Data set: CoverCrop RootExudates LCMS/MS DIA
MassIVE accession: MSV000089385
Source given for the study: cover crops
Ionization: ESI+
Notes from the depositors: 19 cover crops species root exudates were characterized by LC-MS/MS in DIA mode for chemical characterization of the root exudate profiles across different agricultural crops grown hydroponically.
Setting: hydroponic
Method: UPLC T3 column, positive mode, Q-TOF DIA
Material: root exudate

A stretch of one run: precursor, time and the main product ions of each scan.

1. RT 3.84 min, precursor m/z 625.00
77.0391 0.04
84.0813 0.04
104.0502 0.03
106.0654 0.39
112.1126 0.03
120.0811 0.05
133.0862 0.04
151.1235 0.04
167.1181 0.08
209.1077 0.51
210.1107 0.09
223.1235 0.11
225.1965 0.04
231.1861 0.03
249.1965 0.18
250.1989 0.03
288.1448 0.03
351.1338 0.04
437.2357 1.00
438.2379 0.15
451.2152 0.07
453.2094 0.05

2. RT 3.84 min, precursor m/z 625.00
77.0389 0.04
84.0814 0.03
104.0502 0.04
106.0656 0.43
107.0686 0.03
120.0813 0.03
133.0861 0.04
151.1232 0.03
167.1182 0.07
209.1082 0.53
210.1110 0.09
223.1239 0.07
225.1968 0.03
231.1861 0.04
249.1969 0.17
250.1998 0.03
351.1349 0.03
437.2359 1.00
438.2397 0.13
439.2452 0.03
451.2156 0.06
453.2104 0.06

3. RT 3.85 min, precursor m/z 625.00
77.0390 0.02
84.0815 0.02
89.0601 0.03
104.0501 0.02
106.0656 0.29
107.0682 0.02
133.0861 0.04
151.1232 0.03
167.1181 0.05
209.1081 0.35
210.1107 0.06
223.1235 0.03
225.1969 0.02
231.1860 0.03
249.1968 0.12
329.1537 0.02
351.1349 0.03
415.2537 0.02
437.2359 1.00
438.2396 0.16
451.2154 0.05
453.2100 0.06

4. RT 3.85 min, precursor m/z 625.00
77.0390 0.02
84.0813 0.02
89.0600 0.02
106.0656 0.18
133.0863 0.04
148.0763 0.02
151.1232 0.02
167.1181 0.04
209.1081 0.23
210.1110 0.04
225.1970 0.02
231.1863 0.03
249.1969 0.09
250.1997 0.02
329.1539 0.02
351.1357 0.02
415.2542 0.02
437.2361 1.00
438.2404 0.18
439.2394 0.02
451.2155 0.05
453.2100 0.05

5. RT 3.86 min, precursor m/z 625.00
84.0811 0.02
89.0602 0.02
106.0655 0.11
133.0863 0.03
148.0759 0.02
151.1230 0.02
152.0621 0.02
167.1182 0.04
209.1077 0.16
210.1108 0.02
213.0912 0.02
225.1968 0.02
231.1857 0.03
249.1965 0.10
250.1997 0.02
329.1535 0.02
351.1354 0.02
437.2366 1.00
438.2391 0.15
439.2451 0.03
451.2152 0.05
453.2098 0.04

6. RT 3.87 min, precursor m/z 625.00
84.0813 0.02
106.0657 0.08
133.0866 0.02
148.0761 0.02
151.1232 0.03
152.0623 0.02
165.1025 0.02
167.1183 0.05
209.1079 0.12
210.1109 0.02
213.0918 0.02
225.1971 0.03
231.1861 0.03
249.1968 0.13
250.1992 0.02
329.1535 0.02
351.1356 0.02
437.2362 1.00
438.2397 0.16
439.2439 0.02
451.2152 0.04
453.2103 0.03

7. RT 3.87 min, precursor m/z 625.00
69.0450 0.06
84.0812 0.09
106.0655 0.15
112.1122 0.05
144.1020 0.06
148.0762 0.05
151.1231 0.07
165.1021 0.09
167.1181 0.18
209.1079 0.20
213.0915 0.07
225.1969 0.09
231.1859 0.07
247.1816 0.05
249.1966 0.41
250.1993 0.08
288.1446 0.05
329.1533 0.05
351.1354 0.06
437.2360 1.00
438.2394 0.19
451.2154 0.08

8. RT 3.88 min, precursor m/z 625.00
69.0450 0.14
84.0814 0.25
91.0544 0.10
106.0657 0.18
112.1125 0.13
144.1023 0.18
151.1232 0.13
165.1024 0.24
167.1181 0.40
209.1081 0.26
213.0918 0.11
225.1971 0.24
231.1866 0.11
247.1811 0.14
249.1968 0.93
250.1985 0.16
288.1449 0.14
329.1540 0.10
351.1361 0.11
410.2175 0.10
437.2362 1.00
438.2393 0.19

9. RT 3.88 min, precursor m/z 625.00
69.0450 0.16
84.0811 0.27
91.0546 0.14
106.0657 0.13
112.1124 0.14
144.1018 0.20
151.1231 0.12
165.1022 0.34
167.1180 0.43
192.1024 0.09
209.1077 0.17
225.1967 0.26
231.1860 0.09
247.1807 0.19
249.1967 1.00
250.1988 0.18
288.1447 0.17
329.1530 0.09
351.1364 0.10
410.2158 0.11
437.2357 0.39
507.3146 0.13

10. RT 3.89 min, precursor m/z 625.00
69.0449 0.15
84.0812 0.26
91.0544 0.15
106.0656 0.11
112.1124 0.13
144.1020 0.18
151.1232 0.13
165.1024 0.36
167.1182 0.43
192.1022 0.14
209.1075 0.11
225.1969 0.24
247.1812 0.20
249.1967 1.00
250.1987 0.19
288.1447 0.16
329.1545 0.09
351.1360 0.10
410.2164 0.12
437.2357 0.13
507.3157 0.15
619.4168 0.09

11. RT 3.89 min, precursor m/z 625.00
69.0449 0.15
84.0811 0.21
91.0545 0.12
112.1123 0.11
144.1017 0.14
151.1230 0.12
165.1022 0.30
167.1180 0.44
192.1024 0.14
225.1967 0.18
231.1855 0.08
247.1809 0.15
249.1965 1.00
250.1992 0.18
259.1530 0.08
288.1444 0.14
315.0869 0.08
329.1540 0.11
351.1360 0.11
410.2158 0.10
507.3152 0.14
619.4149 0.08

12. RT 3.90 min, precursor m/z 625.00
69.0451 0.15
84.0812 0.13
91.0543 0.08
112.1124 0.07
144.1018 0.09
151.1232 0.12
165.1022 0.17
167.1183 0.43
192.1023 0.12
225.1968 0.11
231.1862 0.09
247.1813 0.09
249.1968 1.00
250.1994 0.18
288.1443 0.09
315.0871 0.08
329.1535 0.12
351.1353 0.12
410.2164 0.08
507.3152 0.11
521.2575 0.07
619.4163 0.06

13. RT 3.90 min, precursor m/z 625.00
69.0450 0.15
84.0812 0.09
91.0545 0.06
112.1123 0.05
130.0650 0.06
144.1019 0.06
151.1230 0.12
165.1021 0.08
167.1182 0.46
192.1023 0.10
225.1970 0.07
231.1859 0.08
249.1969 1.00
250.1992 0.19
288.1448 0.07
315.0867 0.06
329.1533 0.11
351.1358 0.10
410.2166 0.07
454.2091 0.05
507.3156 0.10
521.2574 0.05

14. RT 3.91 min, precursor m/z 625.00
69.0450 0.15
84.0812 0.09
91.0546 0.05
130.0654 0.07
144.1019 0.06
151.1232 0.12
165.1021 0.05
167.1183 0.50
168.1219 0.05
192.1025 0.09
231.1862 0.06
249.1970 1.00
250.1994 0.20
288.1451 0.07
315.0876 0.07
329.1537 0.09
351.1355 0.08
410.2177 0.08
454.2090 0.06
507.3161 0.11
521.2575 0.05
602.2244 0.05

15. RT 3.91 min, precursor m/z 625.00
69.0450 0.15
84.0814 0.12
91.0546 0.06
130.0654 0.07
144.1023 0.08
151.1229 0.11
167.1181 0.48
192.1023 0.11
231.1858 0.05
249.1969 1.00
250.1996 0.20
288.1447 0.08
315.0872 0.07
329.1538 0.07
351.1352 0.06
362.1606 0.06
410.2168 0.11
454.2081 0.06
507.3155 0.17
521.2568 0.07
602.2237 0.07
619.4152 0.05

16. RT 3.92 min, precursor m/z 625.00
69.0449 0.13
84.0812 0.14
91.0545 0.09
112.1125 0.06
130.0656 0.07
144.1019 0.10
151.1231 0.10
167.1181 0.45
192.1025 0.15
249.1968 1.00
250.1993 0.18
288.1449 0.11
306.1539 0.07
315.0868 0.08
362.1606 0.09
410.2172 0.17
454.2098 0.06
507.3159 0.24
508.3143 0.07
521.2581 0.09
602.2238 0.09
619.4158 0.08

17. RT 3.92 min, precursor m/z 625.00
69.0450 0.14
84.0812 0.24
91.0545 0.24
112.1125 0.11
144.1019 0.16
167.1182 0.45
192.1024 0.26
213.0919 0.10
249.1967 1.00
250.1986 0.19
259.1534 0.10
288.1449 0.17
306.1537 0.12
315.0869 0.10
362.1602 0.16
395.2152 0.13
410.2174 0.24
507.3157 0.39
508.3131 0.12
521.2585 0.16
602.2245 0.12
619.4153 0.15

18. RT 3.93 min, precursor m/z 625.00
84.0809 0.38
91.0544 0.55
112.1123 0.22
144.1014 0.26
165.0704 0.18
167.1180 0.45
192.1024 0.39
213.0915 0.20
249.1964 1.00
250.1989 0.18
259.1527 0.18
288.1446 0.29
306.1539 0.21
333.1886 0.20
362.1601 0.30
395.2150 0.36
410.2164 0.34
480.2487 0.18
507.3152 0.68
508.3118 0.21
521.2568 0.30
619.4155 0.37

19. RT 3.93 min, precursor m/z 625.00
84.0812 0.61
91.0545 0.96
112.1124 0.41
144.1018 0.41
165.0699 0.32
167.1181 0.37
192.1023 0.44
213.0909 0.32
249.1965 0.83
258.1847 0.31
288.1444 0.45
306.1532 0.31
333.1893 0.35
362.1600 0.54
395.2153 0.78
410.2171 0.44
435.2203 0.29
447.1838 0.46
507.3154 1.00
508.3105 0.33
521.2573 0.58
619.4154 0.82

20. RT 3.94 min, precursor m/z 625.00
84.0813 0.72
91.0546 0.76
112.1126 0.44
144.1021 0.40
213.0915 0.32
249.1962 0.40
258.1854 0.38
259.1526 0.29
288.1449 0.46
306.1530 0.29
333.1889 0.42
362.1601 0.58
395.2153 0.78
410.2163 0.42
435.2202 0.34
447.1833 0.59
507.3153 1.00
508.3107 0.34
521.2572 0.65
526.3011 0.28
619.4155 0.99
620.4181 0.29

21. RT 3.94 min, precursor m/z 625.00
84.0811 0.72
91.0543 0.55
112.1124 0.40
144.1018 0.39
170.1174 0.31
213.0910 0.33
258.1853 0.34
259.1532 0.29
288.1442 0.48
333.1884 0.52
362.1601 0.53
395.2149 0.54
410.2169 0.37
435.2198 0.38
447.1832 0.47
454.2118 0.35
495.2417 0.36
507.3153 1.00
508.3059 0.40
521.2572 0.77
526.3002 0.31
619.4155 0.93

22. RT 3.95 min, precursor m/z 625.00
84.0812 0.62
91.0548 0.35
112.1124 0.38
144.1019 0.38
170.1178 0.36
213.0912 0.41
250.1811 0.33
288.1446 0.48
306.1529 0.27
333.1887 0.67
362.1607 0.45
395.2159 0.40
410.2165 0.32
435.2212 0.39
447.1837 0.28
454.2093 0.33
495.2422 0.35
507.3159 1.00
508.3080 0.40
521.2573 0.83
526.3011 0.35
619.4160 0.74

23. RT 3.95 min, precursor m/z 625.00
84.0812 0.47
91.0547 0.20
112.1123 0.29
144.1019 0.30
170.1178 0.29
213.0919 0.49
250.1815 0.26
288.1443 0.36
306.1532 0.22
333.1891 0.71
347.1677 0.20
362.1602 0.30
391.1939 0.22
395.2157 0.26
410.2182 0.27
435.2201 0.34
495.2424 0.34
507.3158 1.00
508.3130 0.33
521.2575 0.70
526.3015 0.33
619.4157 0.58

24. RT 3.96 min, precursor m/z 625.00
84.0814 0.36
107.0494 0.15
112.1125 0.21
144.1024 0.22
213.0918 0.51
288.1450 0.26
306.1516 0.17
333.1888 0.66
347.1681 0.17
362.1604 0.18
391.1934 0.17
395.2155 0.17
410.2168 0.24
435.2204 0.26
480.2418 0.18
495.2419 0.30
507.3156 1.00
508.3108 0.33
521.2575 0.46
526.3011 0.26
619.4153 0.53
620.4183 0.17

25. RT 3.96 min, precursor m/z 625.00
84.0811 0.34
91.0547 0.14
107.0497 0.13
112.1127 0.19
144.1020 0.19
213.0919 0.46
288.1447 0.25
306.1515 0.20
333.1888 0.62
347.1685 0.19
391.1946 0.18
395.2156 0.16
410.2169 0.31
435.2200 0.22
480.2422 0.26
495.2413 0.28
507.3155 1.00
508.3117 0.34
521.2576 0.26
526.3016 0.23
619.4156 0.50
620.4189 0.17

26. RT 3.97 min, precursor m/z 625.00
84.0812 0.28
107.0498 0.12
112.1124 0.19
144.1021 0.18
213.0915 0.32
285.0761 0.12
288.1446 0.22
306.1510 0.24
333.1890 0.55
347.1678 0.19
391.1944 0.15
395.2153 0.18
410.2173 0.32
435.2200 0.19
480.2425 0.32
495.2413 0.28
507.3157 1.00
508.3144 0.32
521.2578 0.13
526.3007 0.18
619.4160 0.44
620.4176 0.14

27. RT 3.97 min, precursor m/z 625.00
84.0813 0.27
112.1127 0.18
144.1018 0.15
146.0605 0.20
213.0914 0.20
249.1962 0.12
288.1443 0.20
306.1511 0.27
333.1888 0.53
347.1689 0.23
363.1989 0.14
391.1943 0.16
395.2150 0.23
410.2167 0.30
435.2204 0.19
480.2417 0.29
481.2578 0.19
495.2417 0.30
507.3158 1.00
508.3155 0.30
526.3012 0.13
619.4160 0.38

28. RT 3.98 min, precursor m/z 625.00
84.0812 0.24
91.0545 0.14
112.1126 0.19
144.1021 0.14
146.0607 0.38
178.0869 0.14
249.1959 0.24
288.1450 0.20
306.1514 0.29
333.1890 0.62
347.1684 0.30
363.1988 0.18
391.1941 0.21
395.2153 0.26
410.2167 0.26
435.2200 0.18
480.2430 0.21
481.2608 0.44
495.2412 0.43
507.3157 1.00
508.3158 0.28
619.4157 0.35

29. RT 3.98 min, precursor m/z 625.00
84.0810 0.20
112.1123 0.18
146.0605 0.59
167.1181 0.14
178.0865 0.21
249.1965 0.43
288.1451 0.16
306.1519 0.23
333.1886 0.71
347.1678 0.32
363.1992 0.21
391.1937 0.24
395.2150 0.26
407.2258 0.16
410.2162 0.16
435.2195 0.15
481.2615 1.00
482.2657 0.21
495.2412 0.61
507.3153 0.86
508.3169 0.23
619.4155 0.30

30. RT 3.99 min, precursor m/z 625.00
84.0812 0.09
112.1123 0.10
118.0658 0.08
146.0605 0.41
167.1179 0.10
178.0863 0.14
249.1967 0.34
278.1767 0.08
306.1517 0.09
333.1889 0.44
347.1681 0.17
363.1991 0.11
391.1943 0.13
395.2158 0.13
407.2255 0.08
481.2621 1.00
482.2657 0.21
495.2416 0.42
496.2448 0.08
507.3158 0.41
508.3174 0.11
619.4154 0.15

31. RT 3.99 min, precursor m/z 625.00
112.1121 0.06
118.0657 0.06
133.0854 0.06
146.0605 0.29
151.1230 0.05
167.1180 0.09
178.0866 0.11
249.1967 0.30
250.2005 0.05
278.1769 0.06
333.1890 0.27
347.1685 0.12
363.1993 0.07
391.1946 0.07
395.2155 0.07
481.2622 1.00
482.2658 0.20
495.2410 0.27
497.2376 0.06
507.3154 0.28
508.3178 0.07
619.4151 0.10

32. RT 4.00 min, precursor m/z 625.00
112.1124 0.04
118.0656 0.05
133.0862 0.05
146.0607 0.24
151.1235 0.05
167.1183 0.08
178.0869 0.09
249.1968 0.28
250.2002 0.05
278.1760 0.05
333.1891 0.16
347.1684 0.10
363.1993 0.06
391.1947 0.05
407.2256 0.04
481.2625 1.00
482.2662 0.20
495.2420 0.18
497.2372 0.06
507.3160 0.27
508.3182 0.07
619.4156 0.10

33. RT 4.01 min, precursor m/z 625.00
112.1125 0.04
118.0657 0.04
133.0864 0.05
146.0604 0.20
151.1227 0.04
167.1182 0.08
178.0865 0.07
249.1968 0.27
250.2001 0.05
278.1760 0.04
333.1890 0.09
347.1680 0.10
363.1996 0.06
481.2626 1.00
481.4846 0.04
482.2663 0.21
483.2681 0.04
495.2417 0.13
497.2369 0.05
507.3158 0.27
508.3182 0.07
619.4161 0.09

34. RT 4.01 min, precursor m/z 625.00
69.0452 0.03
118.0653 0.03
133.0857 0.05
146.0605 0.17
151.1230 0.04
167.1182 0.07
178.0865 0.06
249.1970 0.27
250.2000 0.05
278.1768 0.04
333.1888 0.05
347.1686 0.10
363.1991 0.07
481.2628 1.00
481.4847 0.04
482.2661 0.22
483.2683 0.04
495.2418 0.11
497.2370 0.06
507.3159 0.23
508.3188 0.06
619.4161 0.08

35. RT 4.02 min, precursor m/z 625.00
69.0451 0.03
133.0859 0.05
146.0607 0.16
151.1232 0.04
167.1182 0.07
178.0866 0.06
249.1969 0.25
250.1999 0.04
278.1760 0.03
333.1890 0.04
347.1683 0.09
351.1366 0.03
363.1995 0.06
459.2812 0.03
481.2624 1.00
482.2672 0.16
483.2673 0.04
495.2423 0.10
497.2367 0.06
507.3160 0.18
508.3192 0.05
619.4163 0.08

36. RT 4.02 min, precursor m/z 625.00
133.0861 0.05
146.0606 0.17
151.1232 0.04
167.1183 0.07
178.0865 0.06
249.1969 0.25
250.2003 0.05
278.1756 0.03
306.1502 0.03
333.1894 0.03
347.1684 0.11
351.1364 0.04
363.1993 0.05
481.2629 1.00
481.4847 0.04
482.2664 0.22
483.2681 0.04
495.2423 0.09
497.2361 0.06
507.3164 0.15
508.3188 0.03
619.4166 0.09

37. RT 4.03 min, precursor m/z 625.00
133.0862 0.05
146.0606 0.22
151.1234 0.04
167.1182 0.07
178.0868 0.08
249.1969 0.24
250.2000 0.04
278.1762 0.04
306.1499 0.04
333.1890 0.04
336.2261 0.03
347.1684 0.13
351.1367 0.04
391.1943 0.04
481.2628 1.00
481.4846 0.04
482.2664 0.21
483.2687 0.04
495.2422 0.08
497.2374 0.06
507.3161 0.13
619.4164 0.09

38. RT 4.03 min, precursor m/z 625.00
118.0656 0.04
133.0865 0.05
146.0605 0.29
147.0524 0.03
151.1234 0.04
167.1184 0.06
178.0869 0.10
249.1971 0.21
250.2006 0.04
278.1763 0.06
306.1496 0.04
333.1891 0.04
336.2262 0.03
347.1685 0.13
351.1367 0.04
391.1949 0.04
481.2626 1.00
482.2668 0.16
495.2424 0.07
497.2369 0.06
507.3162 0.11
619.4166 0.09

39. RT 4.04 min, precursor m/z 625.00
118.0653 0.05
133.0862 0.06
146.0606 0.36
147.0527 0.04
167.1185 0.06
178.0867 0.13
249.1970 0.19
278.1761 0.07
306.1500 0.04
333.1891 0.04
336.2266 0.03
347.1684 0.09
351.1370 0.03
391.1949 0.03
459.2809 0.04
481.2623 1.00
482.2668 0.21
483.2702 0.04
495.2424 0.06
497.2365 0.08
507.3158 0.09
619.4163 0.08

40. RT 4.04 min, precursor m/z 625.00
89.0599 0.03
118.0652 0.03
133.0861 0.05
146.0607 0.22
147.0533 0.03
151.1234 0.03
167.1185 0.04
178.0867 0.08
249.1969 0.14
250.2009 0.02
278.1764 0.04
306.1500 0.03
321.0957 0.03
347.1683 0.04
459.2812 0.03
481.2629 1.00
482.2672 0.18
483.2758 0.04
495.2422 0.05
497.2369 0.07
507.3160 0.05
619.4160 0.05

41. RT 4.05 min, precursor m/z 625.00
69.0453 0.02
89.0601 0.02
133.0861 0.04
146.0608 0.13
151.1236 0.02
167.1186 0.04
177.1116 0.02
178.0869 0.05
249.1972 0.15
250.2007 0.02
278.1762 0.02
306.1503 0.02
321.0958 0.02
377.2156 0.02
459.2813 0.03
481.2632 1.00
482.2676 0.20
483.2718 0.02
495.2428 0.05
497.2371 0.06
507.3164 0.04
619.4166 0.03

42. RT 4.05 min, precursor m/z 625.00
69.0451 0.03
89.0600 0.02
133.0861 0.04
146.0606 0.08
151.1236 0.04
167.1184 0.06
177.1115 0.01
178.0867 0.03
249.1973 0.21
250.2006 0.04
306.1504 0.03
321.0959 0.02
336.2265 0.02
351.1369 0.02
459.2809 0.02
481.2632 1.00
482.2679 0.18
483.2683 0.03
495.2425 0.05
497.2371 0.05
507.3161 0.04
619.4169 0.03

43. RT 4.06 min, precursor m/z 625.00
69.0450 0.05
133.0861 0.03
146.0607 0.05
151.1234 0.06
167.1183 0.11
178.0864 0.02
249.1972 0.34
250.2001 0.06
306.1499 0.04
321.0958 0.02
329.1541 0.02
336.2262 0.03
351.1360 0.04
459.2810 0.02
481.2635 1.00
482.2676 0.16
483.2670 0.03
495.2424 0.06
497.2374 0.04
507.3160 0.08
508.3187 0.02
619.4158 0.04

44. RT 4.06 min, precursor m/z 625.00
69.0451 0.13
84.0817 0.04
112.1127 0.05
133.0861 0.05
146.0605 0.07
151.1237 0.19
167.1187 0.31
249.1974 1.00
250.2002 0.19
283.1588 0.06
288.1453 0.04
306.1501 0.14
329.1540 0.09
336.2267 0.10
351.1368 0.15
481.2632 0.88
482.2669 0.18
495.2422 0.10
497.2376 0.05
507.3164 0.24
508.3199 0.06
619.4166 0.11

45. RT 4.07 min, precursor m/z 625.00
69.0451 0.12
84.0815 0.06
112.1128 0.08
114.0917 0.04
151.1234 0.17
167.1184 0.28
249.1971 1.00
250.1999 0.17
263.2128 0.05
283.1581 0.07
288.1451 0.06
306.1500 0.18
329.1538 0.13
336.2263 0.15
351.1362 0.22
420.2597 0.04
481.2628 0.44
482.2662 0.08
495.2431 0.06
507.3159 0.26
508.3194 0.07
619.4155 0.14

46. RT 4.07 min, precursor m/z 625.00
69.0451 0.12
84.0813 0.08
107.0497 0.07
112.1124 0.12
114.0918 0.08
151.1232 0.19
167.1181 0.27
249.1970 1.00
250.1995 0.16
263.2127 0.08
283.1575 0.10
288.1454 0.08
306.1498 0.28
329.1541 0.19
336.2260 0.37
337.2283 0.07
351.1367 0.32
420.2598 0.07
481.2633 0.24
507.3159 0.28
619.4156 0.21
620.4184 0.07

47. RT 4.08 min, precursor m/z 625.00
84.0814 0.16
107.0497 0.13
112.1126 0.24
114.0918 0.18
151.1232 0.20
167.1182 0.26
188.1436 0.17
249.1968 0.96
250.1994 0.16
263.2120 0.13
283.1575 0.15
288.1450 0.17
306.1495 0.61
307.1528 0.13
329.1539 0.26
336.2263 1.00
337.2285 0.20
351.1366 0.45
481.2625 0.15
507.3151 0.26
565.2831 0.16
619.4147 0.34

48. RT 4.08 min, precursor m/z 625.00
55.0546 0.12
69.0447 0.27
83.0860 0.14
84.0813 0.33
84.9601 0.20
91.0545 0.13
107.0494 0.16
112.1125 0.32
114.0918 0.20
167.1183 0.12
188.1444 0.19
249.1975 0.48
283.1581 0.14
288.1453 0.14
306.1503 0.80
307.1541 0.17
329.1542 0.16
336.2271 1.00
337.2293 0.17
351.1381 0.26
565.2860 0.14
619.4174 0.22

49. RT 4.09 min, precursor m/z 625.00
84.0814 0.12
91.0546 0.08
107.0497 0.12
112.1127 0.18
114.0918 0.12
144.1019 0.08
167.1181 0.07
188.1435 0.15
200.1073 0.09
249.1968 0.25
283.1577 0.09
288.1451 0.14
294.1495 0.10
306.1494 1.00
307.1532 0.22
329.1533 0.15
336.2263 0.68
337.2286 0.12
351.1370 0.20
534.3614 0.07
565.2836 0.17
619.4150 0.19

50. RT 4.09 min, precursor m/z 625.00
84.0813 0.09
91.0545 0.06
107.0499 0.12
112.1125 0.13
114.0922 0.06
127.0729 0.06
144.1019 0.06
188.1436 0.08
200.1076 0.09
249.1971 0.15
283.1574 0.08
288.1448 0.09
294.1494 0.12
306.1497 1.00
307.1536 0.22
329.1534 0.14
336.2263 0.32
337.2287 0.05
351.1366 0.18
565.2838 0.15
606.3840 0.06
619.4144 0.11

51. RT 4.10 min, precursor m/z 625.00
84.0812 0.09
91.0546 0.08
107.0497 0.13
112.1126 0.15
127.0729 0.07
188.1435 0.06
200.1073 0.10
231.1856 0.07
249.1968 0.17
283.1565 0.10
288.1443 0.10
294.1494 0.17
306.1493 1.00
307.1527 0.22
329.1537 0.19
336.2250 0.18
351.1365 0.27
475.3264 0.07
489.1797 0.08
565.2833 0.18
606.3839 0.09
619.4147 0.14

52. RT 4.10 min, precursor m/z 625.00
84.0813 0.12
91.0544 0.10
107.0499 0.16
112.1124 0.21
200.1079 0.12
231.1863 0.10
249.1968 0.23
283.1583 0.15
288.1445 0.12
294.1496 0.23
306.1498 1.00
307.1535 0.21
329.1540 0.27
336.2252 0.14
351.1369 0.36
391.1956 0.10
475.3260 0.20
489.1806 0.10
565.2843 0.25
606.3846 0.13
619.4158 0.29
620.4180 0.09

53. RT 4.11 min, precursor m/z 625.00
84.0812 0.18
91.0545 0.16
107.0498 0.26
112.1123 0.35
149.0241 0.13
249.1968 0.25
283.1571 0.23
288.1449 0.21
294.1492 0.31
306.1497 1.00
307.1529 0.22
329.1532 0.31
336.2209 0.17
351.1376 0.45
391.1942 0.19
475.3263 0.52
494.2835 0.14
524.2685 0.14
565.2838 0.43
606.3836 0.20
619.4161 0.70
620.4182 0.23

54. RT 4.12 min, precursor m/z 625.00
84.0809 0.29
91.0546 0.26
107.0498 0.32
112.1124 0.52
249.1972 0.25
283.1577 0.29
288.1450 0.32
294.1492 0.31
306.1499 0.88
307.1534 0.20
329.1540 0.27
336.2197 0.38
351.1368 0.33
391.1942 0.32
475.3260 0.97
476.3289 0.23
494.2832 0.22
524.2699 0.21
565.2832 0.68
606.3839 0.28
619.4158 1.00
620.4174 0.33

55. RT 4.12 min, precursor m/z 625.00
84.0813 0.23
91.0545 0.21
107.0499 0.27
112.1124 0.45
214.1446 0.18
283.1578 0.20
288.1463 0.28
294.1496 0.19
303.1781 0.24
306.1500 0.55
318.2062 0.18
336.2178 0.55
391.1941 0.26
475.3266 1.00
476.3300 0.25
524.2692 0.20
539.2685 0.19
565.2842 0.70
566.2877 0.18
606.3840 0.22
619.4155 0.66
620.4172 0.23

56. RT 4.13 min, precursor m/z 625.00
84.0815 0.24
91.0548 0.19
107.0500 0.25
112.1125 0.41
214.1444 0.20
283.1581 0.15
288.1453 0.24
303.1790 0.29
306.1503 0.36
318.2080 0.23
336.2184 0.65
337.2208 0.15
391.1944 0.20
475.3268 1.00
476.3299 0.26
524.2690 0.19
539.2693 0.22
565.2842 0.81
566.2883 0.21
606.3856 0.23
619.4161 0.36
620.4158 0.13

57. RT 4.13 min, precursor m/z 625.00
84.0813 0.21
91.0545 0.14
107.0496 0.20
112.1124 0.32
144.1013 0.13
214.1446 0.18
283.1573 0.12
288.1454 0.23
303.1783 0.33
306.1504 0.22
318.2072 0.21
336.2181 0.56
337.2216 0.12
391.1945 0.13
475.3261 1.00
476.3289 0.25
524.2677 0.15
539.2677 0.21
565.2839 0.72
566.2872 0.18
606.3847 0.20
619.4145 0.18

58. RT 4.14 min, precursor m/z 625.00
84.0818 0.17
84.9602 0.08
91.0549 0.11
107.0500 0.16
112.1127 0.25
144.1022 0.09
214.1444 0.14
288.1454 0.16
303.1790 0.31
306.1508 0.11
318.2073 0.11
336.2183 0.34
391.1951 0.08
453.3456 0.11
461.2755 0.13
475.3269 1.00
476.3298 0.26
524.2687 0.12
539.2696 0.21
565.2849 0.43
566.2889 0.11
606.3849 0.18

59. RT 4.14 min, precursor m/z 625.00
84.0812 0.11
84.9601 0.06
91.0549 0.10
107.0500 0.12
112.1125 0.16
144.1021 0.07
214.1442 0.10
279.0952 0.06
283.1585 0.06
288.1451 0.13
303.1785 0.27
318.2070 0.06
336.2182 0.17
435.3346 0.06
453.3448 0.11
461.2736 0.10
475.3264 1.00
476.3294 0.24
524.2690 0.11
539.2684 0.17
565.2843 0.18
606.3846 0.13

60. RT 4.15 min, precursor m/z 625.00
84.0815 0.10
84.9600 0.06
91.0546 0.08
107.0496 0.11
112.1129 0.16
144.1024 0.06
214.1443 0.08
288.1452 0.12
303.1790 0.32
336.2187 0.10
351.1722 0.10
391.1939 0.07
434.2758 0.08
435.3343 0.06
453.3454 0.12
461.2740 0.09
475.3269 1.00
476.3298 0.25
524.2698 0.17
539.2684 0.17
565.2849 0.08
606.3853 0.12

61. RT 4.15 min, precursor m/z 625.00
84.0811 0.13
84.9603 0.07
91.0548 0.10
107.0496 0.14
112.1124 0.18
144.1019 0.08
214.1438 0.08
288.1453 0.16
303.1790 0.37
336.2202 0.07
351.1716 0.18
377.2159 0.08
391.1932 0.08
434.2756 0.10
453.3443 0.11
461.2745 0.07
475.3265 1.00
476.3295 0.24
524.2689 0.29
525.2822 0.12
539.2682 0.24
606.3847 0.13

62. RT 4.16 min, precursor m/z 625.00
84.0813 0.19
84.9603 0.11
91.0550 0.13
107.0498 0.21
112.1128 0.28
288.1453 0.24
303.1788 0.53
309.2186 0.13
336.1477 0.12
351.1711 0.41
377.2147 0.14
391.1953 0.14
434.2747 0.12
451.2516 0.11
453.3445 0.11
475.3264 1.00
476.3294 0.25
524.2688 0.43
525.2864 0.47
539.2686 0.45
540.2681 0.11
606.3842 0.18

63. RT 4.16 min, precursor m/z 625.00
84.0816 0.17
91.0548 0.10
107.0494 0.17
112.1127 0.26
144.1018 0.11
279.0956 0.10
288.1460 0.23
303.1788 0.47
309.2183 0.19
336.1484 0.11
351.1714 0.39
377.2159 0.15
391.1940 0.11
435.2212 0.12
475.3266 0.47
476.3290 0.11
524.2689 0.24
525.2886 1.00
526.2924 0.22
539.2688 0.61
540.2728 0.14
606.3865 0.13
